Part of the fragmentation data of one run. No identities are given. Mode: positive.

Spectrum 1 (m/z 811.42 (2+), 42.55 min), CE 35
strong (>30%): 680.51 737.02
medium (5-30%): 666.21 679.79 722.81 736.30 788.36 1164.51 1165.54 1222.59

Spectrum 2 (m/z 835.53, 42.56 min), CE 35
strong (>30%): 696.13 753.07 802.97 817.82
medium (5-30%): 697.01 744.61 752.13 789.53 795.44 803.83

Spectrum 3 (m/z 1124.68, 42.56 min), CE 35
strong (>30%): 1066.64
medium (5-30%): 995.62 1065.73 1106.68
weak (<5%): 1038.61 1105.85

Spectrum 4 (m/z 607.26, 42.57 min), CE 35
strong (>30%): 395.18
medium (5-30%): 363.21 396.19

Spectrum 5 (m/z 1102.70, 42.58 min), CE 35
strong (>30%): 647.33 648.27 665.37 666.30 1084.57
medium (5-30%): 485.28 486.30 487.32 971.33 1044.27

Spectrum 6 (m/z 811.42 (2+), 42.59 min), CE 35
strong (>30%): 680.18 736.90
medium (5-30%): 666.49 680.99 722.88 728.18 788.47 793.57 1165.50 1222.44

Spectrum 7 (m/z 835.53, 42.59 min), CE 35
strong (>30%): 548.34 554.30 695.76 696.47 752.60 753.58 794.32 802.88
medium (5-30%): 673.43 682.40

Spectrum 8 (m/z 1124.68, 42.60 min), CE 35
strong (>30%): 1066.52
medium (5-30%): 995.61 1106.54
weak (<5%): 1038.52 1096.51

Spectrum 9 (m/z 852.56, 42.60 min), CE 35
strong (>30%): 500.45 520.13 593.65 681.19 752.17 760.16 762.10 769.83 777.41 816.27

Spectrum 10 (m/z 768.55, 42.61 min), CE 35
strong (>30%): 599.48

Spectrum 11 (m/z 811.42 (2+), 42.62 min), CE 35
strong (>30%): 680.17 736.90
medium (5-30%): 666.31 680.85 722.72 788.30 793.61 1066.46 1164.77 1165.59

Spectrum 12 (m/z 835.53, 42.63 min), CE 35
strong (>30%): 752.67 803.02
medium (5-30%): 549.10 571.18 696.49 738.95 753.52 794.20 794.91 817.27

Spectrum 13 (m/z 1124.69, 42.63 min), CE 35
strong (>30%): 1066.48
medium (5-30%): 995.63 1106.55

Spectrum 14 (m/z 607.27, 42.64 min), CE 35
strong (>30%): 395.24
medium (5-30%): 363.20 396.31

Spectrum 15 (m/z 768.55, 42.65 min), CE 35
strong (>30%): 599.41

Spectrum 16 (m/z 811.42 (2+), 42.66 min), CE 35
strong (>30%): 680.21 736.71 737.49
medium (5-30%): 666.17 680.97 722.90 788.28 793.68 1164.64 1165.51

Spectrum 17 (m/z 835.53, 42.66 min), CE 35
strong (>30%): 752.75 794.28 802.88
medium (5-30%): 548.11 695.70 696.71 753.60 789.78 817.44 818.12

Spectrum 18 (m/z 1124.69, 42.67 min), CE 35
strong (>30%): 1066.55
medium (5-30%): 995.58 1106.63
weak (<5%): 1038.50 1096.56

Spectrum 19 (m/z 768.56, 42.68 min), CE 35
strong (>30%): 599.45

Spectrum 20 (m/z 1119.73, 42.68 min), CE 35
strong (>30%): 627.54 713.18 821.90 833.42 1059.82 1084.01 1102.89
medium (5-30%): 962.72 1091.56 1101.38

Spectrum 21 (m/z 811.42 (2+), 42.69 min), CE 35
strong (>30%): 680.25 737.09
medium (5-30%): 666.29 681.00 722.70 736.37 788.50 793.66 1165.58 1222.59

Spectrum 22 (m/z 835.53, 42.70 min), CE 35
strong (>30%): 682.39 696.04 752.90 794.60 802.77 803.66
medium (5-30%): 744.73 745.74 798.15 817.40

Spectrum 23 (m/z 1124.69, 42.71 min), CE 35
strong (>30%): 1066.60 1106.55
medium (5-30%): 995.65 1065.79
weak (<5%): 1038.46 1096.66

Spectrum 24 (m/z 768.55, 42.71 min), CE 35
strong (>30%): 599.47

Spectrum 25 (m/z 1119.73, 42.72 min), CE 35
strong (>30%): 782.42 1073.20 1091.77
medium (5-30%): 632.75 682.81 722.64 780.73 1075.71

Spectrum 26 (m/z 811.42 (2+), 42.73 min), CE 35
strong (>30%): 680.21 736.84
medium (5-30%): 666.60 681.00 722.78 788.39 793.42 1164.45 1165.52 1222.61

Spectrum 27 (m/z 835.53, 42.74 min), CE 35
strong (>30%): 553.97 752.64 753.45 802.90 803.70 817.41 818.17
medium (5-30%): 696.45 739.03 793.97

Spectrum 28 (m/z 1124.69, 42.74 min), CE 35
strong (>30%): 1066.59
medium (5-30%): 995.71 1065.74 1106.61
weak (<5%): 994.95 1038.59 1096.58 1105.78

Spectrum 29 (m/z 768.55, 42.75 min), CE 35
strong (>30%): 599.51

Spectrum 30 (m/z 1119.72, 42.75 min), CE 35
strong (>30%): 453.93 631.83 635.57 676.92 954.53 1008.56 1034.60 1073.25 1091.75
medium (5-30%): 1089.50

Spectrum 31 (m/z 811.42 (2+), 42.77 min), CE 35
strong (>30%): 680.40 736.96
medium (5-30%): 666.21 722.78 723.44 737.96 788.47 1164.47 1165.50 1222.59

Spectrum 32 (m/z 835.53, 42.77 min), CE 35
strong (>30%): 696.26 794.56 803.07
medium (5-30%): 548.06 553.82 743.75 752.83 753.61 789.45 817.36

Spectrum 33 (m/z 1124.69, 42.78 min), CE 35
strong (>30%): 1066.64
medium (5-30%): 995.63 1065.98 1106.68
weak (<5%): 1038.60 1096.73

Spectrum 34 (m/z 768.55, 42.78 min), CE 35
strong (>30%): 599.36

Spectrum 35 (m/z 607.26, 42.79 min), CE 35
strong (>30%): 395.18
medium (5-30%): 363.14 396.27

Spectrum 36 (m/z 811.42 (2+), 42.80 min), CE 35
strong (>30%): 680.22 736.71
medium (5-30%): 666.19 680.95 722.93 737.41 788.24 793.59 1164.60 1165.55

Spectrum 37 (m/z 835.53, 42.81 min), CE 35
strong (>30%): 696.19 794.31 803.13
medium (5-30%): 548.48 553.80 579.18 697.00 738.70 817.62 821.37

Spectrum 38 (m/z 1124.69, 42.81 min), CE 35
strong (>30%): 1066.62
medium (5-30%): 995.54 1065.74 1106.68
weak (<5%): 1038.66 1096.67 1105.88

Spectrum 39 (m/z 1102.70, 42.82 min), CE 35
strong (>30%): 648.26 665.22 666.29 1044.47 1084.60
medium (5-30%): 339.17 485.33 486.31 647.20 892.08

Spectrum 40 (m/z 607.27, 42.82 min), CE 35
strong (>30%): 395.17
medium (5-30%): 363.26 396.16

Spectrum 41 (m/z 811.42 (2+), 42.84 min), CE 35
strong (>30%): 680.24 736.77 737.52
medium (5-30%): 666.24 681.00 722.84 788.32 793.86 1165.51 1222.55

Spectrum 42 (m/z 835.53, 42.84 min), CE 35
strong (>30%): 682.28 696.14 752.92 794.13 802.90 817.66
medium (5-30%): 683.09 697.01 753.82 826.54

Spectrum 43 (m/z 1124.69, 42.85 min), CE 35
strong (>30%): 1066.68 1106.57
medium (5-30%): 995.56 1066.04
weak (<5%): 1038.59 1096.69

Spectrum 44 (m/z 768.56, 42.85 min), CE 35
strong (>30%): 599.48

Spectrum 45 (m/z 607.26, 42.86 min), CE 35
strong (>30%): 395.21
medium (5-30%): 363.24 396.29

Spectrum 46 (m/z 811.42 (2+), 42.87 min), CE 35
strong (>30%): 680.22 736.71 737.46
medium (5-30%): 666.55 680.92 723.10 788.32 793.96 1164.51 1165.52

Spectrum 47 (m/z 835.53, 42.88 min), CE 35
strong (>30%): 696.61 752.85 802.86 803.55
medium (5-30%): 662.52 681.99 729.91 761.46 794.83 807.88

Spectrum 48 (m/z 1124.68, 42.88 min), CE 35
strong (>30%): 1066.62
medium (5-30%): 995.57 1065.75 1106.57
weak (<5%): 1038.61 1096.51

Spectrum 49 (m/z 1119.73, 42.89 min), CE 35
strong (>30%): 797.55 1072.66 1091.41
medium (5-30%): 670.50 714.27 876.48 888.07 1008.34 1102.39

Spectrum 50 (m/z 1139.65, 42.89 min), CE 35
strong (>30%): 1081.50 1121.53
weak (<5%): 1010.47 1053.66 1111.54

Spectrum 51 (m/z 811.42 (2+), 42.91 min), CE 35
strong (>30%): 680.17 736.86
medium (5-30%): 666.33 680.92 722.91 737.97 788.36 793.78 1164.57 1165.53

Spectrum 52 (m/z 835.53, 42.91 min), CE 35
strong (>30%): 697.27 752.99 793.97 803.18
medium (5-30%): 553.88 643.14 682.67 696.37 704.68 753.65

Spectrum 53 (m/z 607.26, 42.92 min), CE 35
strong (>30%): 395.16
medium (5-30%): 363.21 396.19

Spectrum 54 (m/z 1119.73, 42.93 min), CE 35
strong (>30%): 896.62 918.01 1074.68

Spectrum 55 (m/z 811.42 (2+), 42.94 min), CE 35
strong (>30%): 680.28 736.79
medium (5-30%): 666.45 681.08 723.02 728.23 737.48 788.31 1164.50 1165.54

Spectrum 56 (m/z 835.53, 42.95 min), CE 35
strong (>30%): 696.29 752.89 802.79 803.48
medium (5-30%): 478.79 682.61 739.38 793.77 794.53 795.34

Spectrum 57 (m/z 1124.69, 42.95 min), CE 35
strong (>30%): 1066.51
medium (5-30%): 995.67 1106.60
weak (<5%): 1038.72 1096.63

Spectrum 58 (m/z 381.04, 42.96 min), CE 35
strong (>30%): 311.92 312.95

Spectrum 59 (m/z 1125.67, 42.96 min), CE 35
strong (>30%): 1067.64
medium (5-30%): 996.49 1066.75 1107.59
weak (<5%): 865.51 1039.71 1097.68

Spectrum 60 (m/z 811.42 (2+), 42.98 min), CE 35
strong (>30%): 680.25 736.76
medium (5-30%): 666.23 680.98 722.97 737.45 788.34 789.10 793.53 1165.51

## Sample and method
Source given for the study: Spinacia oleracea
Instrument: LTQ-FT (Thermo Fisher Scientific)
This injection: cultivar: Nihon; organism: Spinacia oleracea; tissue: leaf
Study: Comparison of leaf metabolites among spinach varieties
